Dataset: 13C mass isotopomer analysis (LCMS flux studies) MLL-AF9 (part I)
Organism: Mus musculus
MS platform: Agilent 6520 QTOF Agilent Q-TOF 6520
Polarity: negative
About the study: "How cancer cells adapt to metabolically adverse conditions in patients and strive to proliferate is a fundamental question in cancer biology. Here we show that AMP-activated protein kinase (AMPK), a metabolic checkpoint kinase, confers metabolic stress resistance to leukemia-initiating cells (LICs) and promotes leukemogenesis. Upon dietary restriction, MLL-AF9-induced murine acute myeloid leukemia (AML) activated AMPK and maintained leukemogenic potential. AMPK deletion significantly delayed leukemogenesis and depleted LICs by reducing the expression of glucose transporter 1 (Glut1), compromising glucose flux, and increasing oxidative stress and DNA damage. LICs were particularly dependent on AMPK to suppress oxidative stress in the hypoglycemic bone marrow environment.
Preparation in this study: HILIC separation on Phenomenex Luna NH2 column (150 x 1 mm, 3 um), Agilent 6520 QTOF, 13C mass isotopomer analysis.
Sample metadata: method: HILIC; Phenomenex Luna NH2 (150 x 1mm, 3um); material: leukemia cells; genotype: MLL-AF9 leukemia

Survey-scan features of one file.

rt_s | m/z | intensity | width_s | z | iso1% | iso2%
576 | 522.110 | 2.9e3 | 158 | 1 | 50 | -
576 | 696.177 | 1.4e3 | 138 | - | - | -
577 | 868.407 | 4.5e3 | 47 | - | - | -
577 | 998.481 | 1.9e3 | 46 | 1 | 57 | -
578 | 685.350 | 1.3e3 | 34 | - | - | -
578 | 288.117 | 1.3e3 | 32 | - | - | -
579 | 164.038 | 2.7e3 | 36 | - | - | -
579 | 160.840 | 1.3e3 | 53 | - | - | -
579 | 229.082 | 1.3e3 | 28 | - | - | -
580 | 744.526 | 3.2e3 | 96 | - | - | -
580 | 443.233 | 2.1e3 | 19 | - | - | -
581 | 913.581 | 3.8e3 | 94 | - | - | -
581 | 445.131 | 2.0e3 | 148 | - | - | -
581 | 289.061 | 1.4e3 | 21 | - | - | -
582 | 515.151 | 2.3e3 | 181 | - | - | -
582 | 406.159 | 1.7e3 | 48 | - | - | -
583 | 788.554 | 1.3e3 | 6 | - | - | -
584 | 175.045 | 5.5e3 | 17 | - | - | -
584 | 864.581 | 1.7e3 | 6 | - | - | -
584 | 661.529 | 1.6e3 | 59 | 1 | 47 | -
584 | 194.035 | 1.5e3 | 16 | - | - | -
585 | 764.528 | 5.7e3 | 148 | - | - | -
585 | 688.493 | 2.5e3 | 149 | - | - | -
585 | 276.050 | 1.3e3 | 44 | - | - | -
586 | 283.264 | 2.5e3 | 43 | - | - | -
586 | 914.585 | 2.2e3 | 100 | - | - | -
586 | 193.044 | 1.5e3 | 16 | - | - | -
586 | 676.477 | 1.4e3 | 18 | - | - | -
586 | 773.154 | 1.4e3 | 126 | - | - | -
587 | 805.985 | 5.8e3 | 4 | - | - | -
587 | 579.077 | 3.3e3 | 154 | 1 | 44 | -
587 | 189.086 | 3.3e3 | 39 | - | - | -
587 | 368.246 | 2.0e3 | 130 | - | - | -
587 | 997.019 | 1.5e3 | 8 | - | - | -
587 | 745.530 | 1.4e3 | 19 | - | - | -
587 | 116.034 | 1.3e3 | 26 | - | - | -
588 | 331.104 | 2.3e3 | 19 | - | - | -
589 | 344.146 | 2.9e3 | 38 | - | - | -
589 | 697.175 | 1.7e3 | 129 | - | - | -
589 | 389.120 | 1.5e3 | 41 | - | - | -
589 | 350.112 | 1.4e3 | 11 | - | - | -
589 | 626.257 | 1.2e3 | 6 | - | - | -
590 | 465.147 | 2.7e3 | 15 | - | - | -
590 | 185.057 | 2.1e3 | 37 | - | - | -
590 | 388.133 | 1.4e3 | 19 | - | - | -
591 | 155.066 | 3.0e3 | 14 | - | - | -
591 | 281.115 | 2.5e3 | 12 | - | - | -
591 | 235.181 | 1.4e3 | 22 | - | - | -
591 | 852.610 | 1.4e3 | 12 | - | - | -
592 | 872.577 | 2.4e3 | 74 | - | - | -
593 | 770.534 | 2.0e3 | 130 | - | - | -
593 | 671.464 | 1.7e3 | 69 | - | - | -
594 | 283.069 | 4.1e3 | 19 | - | - | -
594 | 581.074 | 2.0e3 | 135 | - | - | -
594 | 868.565 | 1.2e3 | 24 | - | - | -
595 | 501.099 | 4.6e3 | 149 | - | - | -
595 | 345.089 | 4.0e3 | 66 | - | - | -
595 | 849.634 | 2.3e3 | 52 | - | - | -
595 | 248.043 | 1.7e3 | 11 | - | - | -
595 | 317.094 | 1.4e3 | 9 | - | - | -
596 | 645.449 | 3.9e3 | 69 | - | - | -
596 | 620.438 | 2.4e3 | 63 | - | - | -
596 | 312.907 | 2.3e3 | 31 | 1 | 33 | -
596 | 724.505 | 1.3e3 | 7 | - | - | -
597 | 847.639 | 4.4e3 | 119 | - | - | -
597 | 465.142 | 2.9e3 | 25 | - | - | -
597 | 443.233 | 2.1e3 | 42 | - | - | -
597 | 796.539 | 1.7e3 | 9 | 1 | 46 | -
598 | 369.240 | 2.7e3 | 149 | - | - | -
598 | 261.057 | 2.1e3 | 49 | - | - | -
598 | 125.072 | 2.1e3 | 28 | - | - | -
598 | 675.492 | 2.0e3 | 73 | - | - | -
599 | 210.999 | 3.6e3 | 32 | - | - | -
600 | 155.062 | 2.6e3 | 10 | - | - | -
600 | 701.510 | 1.8e3 | 63 | - | - | -
601 | 619.433 | 5.1e3 | 67 | - | - | -
601 | 848.639 | 3.1e3 | 152 | - | - | -
601 | 281.113 | 2.9e3 | 35 | - | - | -
601 | 463.204 | 2.3e3 | 31 | - | - | -
602 | 389.126 | 1.4e3 | 4 | - | - | -
603 | 347.090 | 2.1e3 | 38 | - | - | -
604 | 715.512 | 3.5e3 | 116 | - | - | -
604 | 155.008 | 2.8e3 | 26 | - | - | -
604 | 647.465 | 2.5e3 | 62 | - | - | -
604 | 317.096 | 1.5e3 | 10 | - | - | -
605 | 741.525 | 1.8e3 | 115 | - | - | -
605 | 763.562 | 1.5e3 | 80 | - | - | -
606 | 578.503 | 2.5e3 | 116 | - | - | -
606 | 463.200 | 2.2e3 | 18 | - | - | -
606 | 143.099 | 1.9e3 | 15 | - | - | -
608 | 205.074 | 1.3e3 | 12 | - | - | -
609 | 140.011 | 5.2e3 | 18 | - | - | -
609 | 194.038 | 1.7e3 | 34 | - | - | -
609 | 276.049 | 1.6e3 | 78 | - | - | -
610 | 445.131 | 2.0e3 | 38 | - | - | -
610 | 274.004 | 2.0e3 | 15 | - | - | -
610 | 334.058 | 1.7e3 | 13 | - | - | -
611 | 740.521 | 4.3e3 | 144 | - | - | -
611 | 332.065 | 3.9e3 | 39 | - | - | -
611 | 762.559 | 2.6e3 | 105 | - | - | -
